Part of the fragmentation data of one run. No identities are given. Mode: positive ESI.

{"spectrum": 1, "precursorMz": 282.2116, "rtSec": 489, "mass_to_charge": [136.1158,139.0447,147.1057,170.1500,183.8030,186.1067,210.1167,211.1295,221.0628,224.0614,225.1161,238.1870,282.2136], "h": [178,147,17,220,17,210,182,192,168,136,157,112,1000]}

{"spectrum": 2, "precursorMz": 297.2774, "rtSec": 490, "mass_to_charge": [83.0809,111.1101,114.1317,144.0807,159.0810,183.1325,189.1076,233.8865,239.2209,252.8591,252.9437,253.2174,257.2336,257.2591,297.2814], "h": [320,426,295,41,361,344,500,279,451,336,533,320,467,418,1000]}

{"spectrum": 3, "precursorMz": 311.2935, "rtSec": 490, "mass_to_charge": [80.9509,97.1007,102.0603,135.0371,164.0975,170.1449,171.1474,192.0581,205.0724,209.9209,242.9204,243.8353,251.1288,265.1181,268.2512,268.2935,271.2586,294.1319,304.9150,309.1896,311.2942], "h": [419,468,355,290,355,347,290,427,371,145,363,282,185,444,427,395,468,339,306,371,1000]}

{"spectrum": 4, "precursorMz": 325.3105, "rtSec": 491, "mass_to_charge": [97.0224,97.0949,98.9827,111.1102,119.0429,126.0610,137.0360,155.1338,161.1313,162.9890,179.9769,190.1042,198.0641,200.1710,211.0517,214.1069,254.0961,264.2740,281.2496,282.2990,284.2934,284.8065,303.1333,303.2683,323.3064,325.3078], "h": [260,195,134,175,224,179,20,89,138,126,20,159,171,175,236,195,224,41,183,248,33,248,240,53,163,1000]}

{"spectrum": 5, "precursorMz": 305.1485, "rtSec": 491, "mass_to_charge": [121.0623,124.0799,141.0258,162.8977,185.1101,208.1618,219.1634,237.8867,238.8997,262.8184,303.2060,305.1442], "h": [167,181,188,188,119,17,157,140,171,140,126,1000]}

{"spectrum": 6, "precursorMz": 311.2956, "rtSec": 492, "mass_to_charge": [101.0666,133.0965,151.1457,159.1137,167.1038,180.0863,199.1681,200.9509,207.0618,208.8651,225.8717,239.2009,244.8268,252.1129,253.2348,255.1303,267.1389,293.2393,294.2752,311.2944], "h": [271,333,333,444,271,292,188,35,361,201,306,278,375,243,361,319,264,243,83,1000]}

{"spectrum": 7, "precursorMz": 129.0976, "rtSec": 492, "mass_to_charge": [75.5974,119.9688,129.0985], "h": [254,164,1000]}

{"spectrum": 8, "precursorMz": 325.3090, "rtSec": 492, "mass_to_charge": [95.0837,123.1207,125.1231,143.0922,155.0448,213.1916,233.8896,237.0871,237.1238,259.8905,261.8943,267.2495,279.2742,280.2951,281.2946,284.8134,302.7597,309.1724,309.2913,323.2279,325.3106], "h": [158,225,188,333,146,183,192,146,142,137,188,188,204,167,196,154,162,204,62,112,1000]}

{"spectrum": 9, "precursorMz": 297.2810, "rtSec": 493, "mass_to_charge": [96.9970,127.1057,159.1388,163.1389,184.8837,185.8819,186.1123,190.9660,192.1492,198.1817,211.1777,217.0114,230.0592,233.8837,234.1239,252.8649,254.2706,255.1114,255.2543,257.2409,257.9869,280.7213,297.2803], "h": [440,400,240,392,376,376,344,312,368,248,504,384,320,256,584,272,360,384,296,1000,472,96,1000]}

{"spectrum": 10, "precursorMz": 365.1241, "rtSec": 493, "mass_to_charge": [97.0734,111.1102,112.1100,149.0850,155.1082,163.0704,172.0956,180.1371,180.9064,183.1542,184.8803,198.8540,215.1702,221.9152,224.0687,226.9368,237.0136,239.1426,252.2393,253.2571,267.2332,291.1358,292.2938,309.0465,322.3334,363.2643,363.3136,365.1187], "h": [294,286,325,262,468,310,317,389,341,286,302,294,270,349,516,341,563,508,246,278,365,365,254,270,357,341,254,1000]}

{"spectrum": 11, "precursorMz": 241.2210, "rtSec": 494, "mass_to_charge": [113.1313,157.1014,158.0673,182.1923,186.1531,195.0956,198.0895,198.2126,207.0162,223.0897,225.1076,228.1665,241.2188], "h": [284,664,483,216,86,569,172,422,466,336,310,345,1000]}

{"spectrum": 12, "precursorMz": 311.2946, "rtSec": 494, "mass_to_charge": [81.0280,139.0614,153.0904,173.1432,184.8939,185.1562,196.1161,197.0583,203.1016,220.9509,226.9518,230.1257,235.1229,239.0597,253.2541,255.0893,283.1718,288.1078,294.1561,294.1937,309.2040,311.2982], "h": [133,90,277,241,349,259,175,331,295,139,235,187,235,392,253,247,217,253,199,307,367,1000]}

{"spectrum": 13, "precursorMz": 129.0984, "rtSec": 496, "mass_to_charge": [87.0527,112.0808,129.0991], "h": [329,184,1000]}

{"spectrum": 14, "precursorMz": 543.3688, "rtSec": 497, "mass_to_charge": [105.0610,115.0768,128.9528,162.0820,162.9006,185.1159,202.1086,216.9122,219.1650,241.8501,254.0967,276.9306,308.0065,311.1022,311.1338,311.2425,320.2402,342.0128,355.3098,375.1761,424.2341,440.1796,476.7699,516.3874,523.3638,525.3989,541.3913,543.3712], "h": [200,251,234,303,189,263,332,171,229,200,434,217,223,194,246,229,286,234,326,194,177,223,286,251,217,257,269,1000]}

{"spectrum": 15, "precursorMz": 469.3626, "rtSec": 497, "mass_to_charge": [136.0675,153.0955,156.9198,170.0883,171.1115,184.8861,206.1421,243.0760,253.2165,277.1193,287.1692,300.1713,308.0658,311.2635,325.1473,325.2226,339.1326,341.1823,344.7833,352.2957,440.1713,449.4252,451.3449,462.2953,464.8294,467.2513,467.3747,469.3640], "h": [199,174,229,144,208,259,127,153,174,186,271,161,169,131,157,263,144,220,174,169,305,140,208,292,182,169,165,1000]}

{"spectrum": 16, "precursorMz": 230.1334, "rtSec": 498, "mass_to_charge": [95.0821,105.9106,118.0649,124.0814,125.0901,156.9300,170.1560,172.0884,176.1468,184.8918,189.1085,205.7743,230.1312], "h": [316,32,184,335,228,304,184,544,266,386,342,32,1000]}

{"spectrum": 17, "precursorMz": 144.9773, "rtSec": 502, "mass_to_charge": [103.9290,103.9550,121.9636,122.9666,129.0251,129.0567,130.9200,131.9580,144.9771], "h": [198,337,857,302,250,17,139,170,1000]}

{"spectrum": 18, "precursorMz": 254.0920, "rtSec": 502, "mass_to_charge": [76.9990,87.0416,112.0766,115.9614,123.1122,139.9822,141.9532,172.0910,172.1299,173.0950,193.0409,194.0781,194.1446,195.0765,196.0246,213.0760,235.1172,239.1376,254.0927], "h": [277,331,307,211,277,271,313,530,78,343,199,416,283,235,211,343,386,271,1000]}

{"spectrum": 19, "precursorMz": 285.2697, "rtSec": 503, "mass_to_charge": [85.0626,85.1011,89.0550,95.0809,97.0978,99.1155,109.0966,111.0748,111.1104,122.1016,123.1165,129.1222,134.0872,137.1317,139.1460,164.1565,167.1349,173.1473,191.1697,214.0957,215.1927,231.2946,244.0968,245.1167,258.1374,261.8979,281.8955,285.2697], "h": [51,49,102,71,51,68,71,124,49,59,72,65,50,75,64,81,61,65,57,63,63,57,60,62,67,72,54,1000]}

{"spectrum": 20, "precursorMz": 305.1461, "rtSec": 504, "mass_to_charge": [97.0990,101.9642,134.8388,153.1176,163.1442,164.1056,204.2509,219.1138,219.1688,234.8854,235.8004,244.1496,258.1246,260.0928,274.0695,279.0786,285.2614,286.2685,287.1033,303.1742,303.2689,305.1489], "h": [282,333,26,144,77,272,113,190,282,164,292,144,241,261,215,287,487,154,169,169,226,1000]}

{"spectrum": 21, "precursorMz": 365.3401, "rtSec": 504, "mass_to_charge": [114.0850,125.1277,126.1215,138.1230,165.1259,167.0501,176.0251,183.1411,211.1763,224.0661,252.0850,252.2628,253.0993,253.2150,266.2692,267.2661,285.2602,307.2531,322.3332,331.2702,347.2832,347.8911,348.2101,351.3111,363.1917,363.3103,363.3445,365.3391], "h": [187,252,276,201,290,229,178,168,206,210,262,196,187,285,201,168,248,234,210,229,229,164,215,308,351,187,201,1000]}

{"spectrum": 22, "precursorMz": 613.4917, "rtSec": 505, "mass_to_charge": [83.0847,89.0563,97.1029,109.0993,133.0830,166.0894,186.0719,199.0926,219.0843,229.1256,283.1285,303.2965,325.1219,329.2302,329.2652,330.2304,337.0964,340.9911,364.3037,415.3132,453.3489,498.2117,505.3864,567.4641,572.3099,585.2286,585.9551,607.4199], "h": [204,168,179,182,157,153,223,182,208,175,186,193,186,1000,146,489,193,223,237,219,175,157,153,215,172,164,157,157]}

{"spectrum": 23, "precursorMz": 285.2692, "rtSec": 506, "mass_to_charge": [89.0594,90.0629,95.0819,97.0596,97.0990,99.1115,101.0577,101.0927,103.0732,108.8896,113.1292,121.0982,133.0853,136.1047,139.1060,145.1162,163.0908,171.1815,177.1584,178.0487,181.0778,201.1796,239.1213,239.1414,261.2386,268.0857,279.8994,285.2698], "h": [156,128,88,89,97,63,74,63,102,69,60,125,117,66,92,96,65,106,68,94,69,72,74,63,65,59,76,1000]}

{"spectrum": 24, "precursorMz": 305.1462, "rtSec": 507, "mass_to_charge": [95.0838,99.0917,118.9672,136.0674,138.8997,167.1554,186.1044,191.0981,246.0669,248.1671,262.8252,262.9284,265.1316,303.0922,303.1268,303.1649,305.1457], "h": [166,126,129,155,90,146,107,138,104,107,104,143,65,73,96,81,1000]}

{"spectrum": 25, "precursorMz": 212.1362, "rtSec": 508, "mass_to_charge": [82.9416,83.0213,83.0575,94.0687,130.0863,156.8474,169.0681,175.9775,180.0706,189.9812,195.1124,212.1348], "h": [188,98,20,180,262,20,180,41,242,148,365,1000]}

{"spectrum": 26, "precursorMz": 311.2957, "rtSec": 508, "mass_to_charge": [142.0549,158.9559,181.1955,197.0389,212.1799,233.0090,237.1149,239.1305,239.1551,241.1794,242.9209,249.0574,252.0754,252.1670,254.0933,268.1215,268.2908,272.1637,293.1615,294.2450,295.1289,295.2656,309.1867,309.2776,311.2939], "h": [398,478,522,301,354,575,469,124,460,549,372,628,372,549,504,451,363,389,460,327,389,319,310,540,1000]}

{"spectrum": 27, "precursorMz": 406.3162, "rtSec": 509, "mass_to_charge": [81.0209,141.0945,157.1165,162.9056,179.1247,183.1410,196.0717,221.1698,227.2097,237.0384,237.2160,239.0752,250.1662,317.2937,338.0933,347.1646,349.1753,360.3106,361.1534,361.3136,362.3370,363.2967,366.9535,370.0448,373.3297,390.3291,398.9826,406.3132], "h": [121,118,95,66,114,76,50,126,142,47,90,62,90,90,92,59,57,415,104,102,69,102,97,73,90,100,107,1000]}

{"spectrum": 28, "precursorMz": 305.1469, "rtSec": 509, "mass_to_charge": [80.9403,83.0213,91.0657,107.9643,111.1167,121.0143,166.0878,184.8805,199.1572,200.8639,217.1845,222.0873,222.8969,229.8003,235.8889,238.0711,266.0875,271.2232,281.2015,286.2718,287.1470,305.1461], "h": [105,127,204,137,207,169,226,137,102,175,146,169,105,127,140,54,108,150,137,70,22,1000]}

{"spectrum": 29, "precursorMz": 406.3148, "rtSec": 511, "mass_to_charge": [117.0665,135.0003,150.1746,151.0921,168.1026,181.1258,210.0681,221.1666,222.1849,240.8768,250.1713,263.0024,289.0129,293.1613,333.1759,339.0332,348.4026,360.3118,361.2852,362.3291,363.7421,363.7990,373.1527,374.0827,387.3297,390.3052,404.2314,406.3155], "h": [175,217,105,156,287,156,166,388,115,143,347,159,118,162,146,121,162,108,140,150,111,115,172,134,198,108,172,1000]}

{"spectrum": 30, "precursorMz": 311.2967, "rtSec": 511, "mass_to_charge": [90.0572,95.0198,109.9002,125.0964,137.0897,184.8831,198.1818,198.8597,203.0987,207.0848,213.1133,223.1402,239.1458,243.8419,251.0851,254.1027,266.1295,268.2874,288.8439,293.1477,295.1424,309.2809,311.2979], "h": [538,484,54,548,484,376,484,355,527,495,441,344,430,365,387,387,667,624,312,473,624,312,1000]}

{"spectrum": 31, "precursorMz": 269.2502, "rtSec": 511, "mass_to_charge": [132.9866,135.0003,158.1497,183.0897,203.1214,224.0916,224.1213,224.1451,229.0984,237.1331,239.1335,269.2482], "h": [293,75,385,264,144,195,270,40,310,172,247,1000]}

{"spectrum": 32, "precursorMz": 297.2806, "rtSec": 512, "mass_to_charge": [97.0968,115.9653,117.0813,145.1207,175.1131,183.1405,188.1328,197.0775,215.0562,223.0418,237.0960,250.8736,253.2220,254.2766,257.2335,257.2590,263.0922,267.1419,295.2607,297.2797], "h": [191,167,243,279,175,167,211,255,120,203,143,147,235,124,199,155,124,155,207,1000]}

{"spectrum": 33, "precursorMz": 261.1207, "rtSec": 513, "mass_to_charge": [80.9472,124.0841,124.8293,133.0779,136.0692,158.9027,175.1172,177.0704,181.1948,186.0576,189.0909,204.1052,213.0314,243.8822,259.2459,261.1205], "h": [69,131,11,102,114,11,174,109,11,49,118,87,76,98,40,1000]}

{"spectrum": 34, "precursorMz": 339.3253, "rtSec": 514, "mass_to_charge": [84.0148,85.0971,114.0802,123.0740,135.1131,142.1160,150.1278,152.1859,161.0123,173.0720,173.9703,177.1604,183.1429,199.9596,224.0730,256.2551,265.2342,266.1740,267.1870,282.0879,292.2521,293.2965,294.2677,323.1627,337.0971,337.1422,337.3011,339.3239], "h": [235,180,230,83,161,235,235,198,97,203,175,553,180,157,171,198,171,184,115,281,143,272,161,175,332,143,286,1000]}

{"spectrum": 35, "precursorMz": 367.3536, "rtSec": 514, "mass_to_charge": [80.9454,97.0986,109.0968,125.0182,137.1311,154.1100,174.0070,175.1076,184.8933,187.1194,201.1619,211.1869,236.1964,239.0804,242.2108,243.0873,252.8800,255.0905,255.2409,298.1376,320.3169,322.3411,323.8027,348.3162,364.2264,365.2326,365.3384,367.3526], "h": [161,240,215,149,174,165,178,223,182,182,182,236,223,149,203,169,273,244,149,178,161,161,227,260,157,215,314,1000]}

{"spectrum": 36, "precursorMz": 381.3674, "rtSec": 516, "mass_to_charge": [88.9714,123.1092,125.1270,132.9860,139.1452,155.0540,176.0557,182.1459,184.1638,190.8965,232.0650,241.2183,259.0407,267.1119,267.1606,275.2607,296.3035,313.2184,321.2957,322.2372,327.1452,338.3309,363.0999,363.2855,379.1718,379.2026,379.3629,381.3720], "h": [331,451,493,528,303,521,296,303,317,303,373,416,310,338,331,359,472,430,338,310,373,1000,338,352,387,380,965,662]}

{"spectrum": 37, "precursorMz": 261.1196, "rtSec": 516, "mass_to_charge": [80.9470,137.0609,151.0521,176.0687,190.0868,217.0981,220.1494,237.8824,238.2689,245.0621,255.8917,261.1206], "h": [150,108,92,184,142,118,110,139,105,102,92,1000]}

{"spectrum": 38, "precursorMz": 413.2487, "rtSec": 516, "mass_to_charge": [83.0171,95.0774,133.0982,137.1191,158.9524,163.9033,164.1426,171.0010,189.0084,225.0049,234.2230,240.2309,268.0970,296.2415,301.1241,308.8876,342.6944,343.1952,349.3067,360.2938,366.3305,367.9266,371.1446,377.3227,394.3313,411.2943,411.3352,413.2480], "h": [162,145,160,148,122,191,148,128,157,117,125,154,142,137,331,125,122,131,117,131,154,122,128,125,120,125,313,1000]}

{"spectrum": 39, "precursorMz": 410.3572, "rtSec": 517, "mass_to_charge": [80.9452,109.0986,149.1279,150.0836,165.1222,175.0887,221.1505,222.1688,225.1898,226.9475,249.1624,258.9060,282.1439,293.1119,301.1306,303.1422,321.3024,327.2095,338.3277,361.3248,362.3156,366.3876,376.3023,377.3136,393.3371,395.3703,408.3209,410.3631], "h": [317,272,276,215,325,228,203,248,224,228,260,203,215,199,228,232,350,224,350,199,215,293,598,211,219,228,248,1000]}

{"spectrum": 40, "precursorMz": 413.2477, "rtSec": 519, "mass_to_charge": [124.1675,125.0886,146.9045,147.0033,157.0479,157.9858,167.1281,170.9954,173.1154,190.0286,218.9173,288.7703,301.1279,322.3392,349.3129,350.2648,365.1848,365.3254,366.3611,367.3422,373.2914,380.0825,397.2252,399.3241,411.1745,411.2846,411.3550,413.2489], "h": [107,105,70,74,70,83,63,79,108,57,114,63,272,71,88,56,70,65,83,56,70,57,63,65,59,57,215,1000]}

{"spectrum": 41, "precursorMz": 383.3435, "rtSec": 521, "mass_to_charge": [111.1090,113.1278,115.0838,137.1300,144.0721,149.1344,155.1718,180.1653,194.1808,195.1267,208.1166,210.1925,222.2190,245.1447,250.2469,264.0450,277.2779,309.9700,317.1801,320.3143,321.3205,337.2976,338.3297,339.3256,351.3178,360.3220,366.3361,381.3690], "h": [321,321,420,395,315,358,648,624,364,414,321,327,309,401,722,327,407,432,426,1000,580,346,994,512,327,340,340,852]}

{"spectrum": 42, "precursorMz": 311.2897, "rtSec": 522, "mass_to_charge": [90.9753,133.0835,135.0355,140.1331,149.1196,156.0719,158.9538,175.9461,177.1005,184.8915,187.1176,227.0148,240.0844,242.9114,250.0779,251.0724,253.1812,264.1965,264.7397,266.2785,267.1324,270.1237,272.0026,283.1681,295.1181,296.0615,296.1299,309.2882], "h": [372,527,388,341,194,473,481,256,388,85,318,279,473,295,233,310,318,256,109,403,504,109,240,403,93,442,341,1000]}

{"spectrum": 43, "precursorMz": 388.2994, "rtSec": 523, "mass_to_charge": [75.0391,80.9409,107.9627,149.0223,184.8777,217.1871,228.9688,250.8516,252.8614,253.0227,261.1416,279.1507,306.2386,308.1377,320.8509,324.7838,327.8472,342.2945,343.2476,343.3028,346.2709,371.2220,371.2488,371.2833,385.6669,386.2059,386.2841,388.2998], "h": [43,51,117,60,68,84,55,41,45,43,42,33,38,63,68,73,51,143,49,102,49,39,39,37,16,47,22,1000]}

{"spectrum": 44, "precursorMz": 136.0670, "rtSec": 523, "mass_to_charge": [96.0737,117.9549,119.0652,136.0654], "h": [317,239,232,1000]}

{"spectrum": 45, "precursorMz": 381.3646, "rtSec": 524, "mass_to_charge": [98.0992,107.9627,114.0960,125.1280,162.8955,167.1684,171.1270,177.0949,194.1609,196.1244,199.1710,213.1858,242.8367,267.1483,280.1049,282.1950,282.2618,310.8343,320.3160,321.3066,323.1448,336.3515,338.3250,364.3400,378.4506,379.1884,379.3504,381.3645], "h": [382,259,287,242,281,382,242,303,230,275,219,348,275,393,242,236,253,388,579,247,225,303,421,275,247,478,1000,354]}

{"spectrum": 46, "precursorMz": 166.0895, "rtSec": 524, "mass_to_charge": [124.0802,125.0278,125.0670,125.0828,125.8695,126.9715,138.0950,148.0819,149.0803,150.0725,166.0887], "h": [691,52,95,81,30,58,35,36,72,56,1000]}

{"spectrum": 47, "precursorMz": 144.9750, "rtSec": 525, "mass_to_charge": [103.9492,114.9213,121.9597,121.9832,131.9565,132.9547,144.9753], "h": [214,41,748,117,176,145,1000]}

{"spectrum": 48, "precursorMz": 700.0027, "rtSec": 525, "mass_to_charge": [102.0970,108.0782,111.1119,117.0862,131.0656,182.1761,183.2053,184.2077,184.8917,185.8764,233.1662,253.2754,312.2513,315.2167,332.2895,341.7754,342.7905,360.7282,369.3542,370.7926,376.2835,396.8781,428.3975,431.2663,447.2790,537.4296,655.4003,700.0083], "h": [518,679,527,447,482,500,491,607,544,518,447,509,1000,527,500,554,509,509,536,544,634,581,473,589,455,500,554,473]}

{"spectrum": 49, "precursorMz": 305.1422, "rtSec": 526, "mass_to_charge": [90.9674,133.0623,147.0264,169.0290,173.0853,183.1970,190.9959,191.8844,202.8801,207.1157,213.0575,220.0585,222.0538,238.0669,239.0741,262.8207,265.1400,266.0926,281.8805,296.1801,303.1216,303.1804,305.1414], "h": [113,50,10,56,101,58,10,153,79,143,62,129,10,89,81,54,71,60,71,10,89,123,1000]}

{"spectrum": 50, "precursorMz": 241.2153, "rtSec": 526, "mass_to_charge": [111.1117,133.9951,134.1240,135.1390,143.1089,168.1255,186.2124,198.2093,225.1158,226.1730,241.2157], "h": [168,98,90,70,176,121,184,148,176,168,1000]}

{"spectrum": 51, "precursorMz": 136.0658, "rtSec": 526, "mass_to_charge": [131.8679,136.0664], "h": [397,1000]}

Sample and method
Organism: Homo sapiens
MS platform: maXis
Preparation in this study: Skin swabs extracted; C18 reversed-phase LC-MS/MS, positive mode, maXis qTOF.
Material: skin swab
Method: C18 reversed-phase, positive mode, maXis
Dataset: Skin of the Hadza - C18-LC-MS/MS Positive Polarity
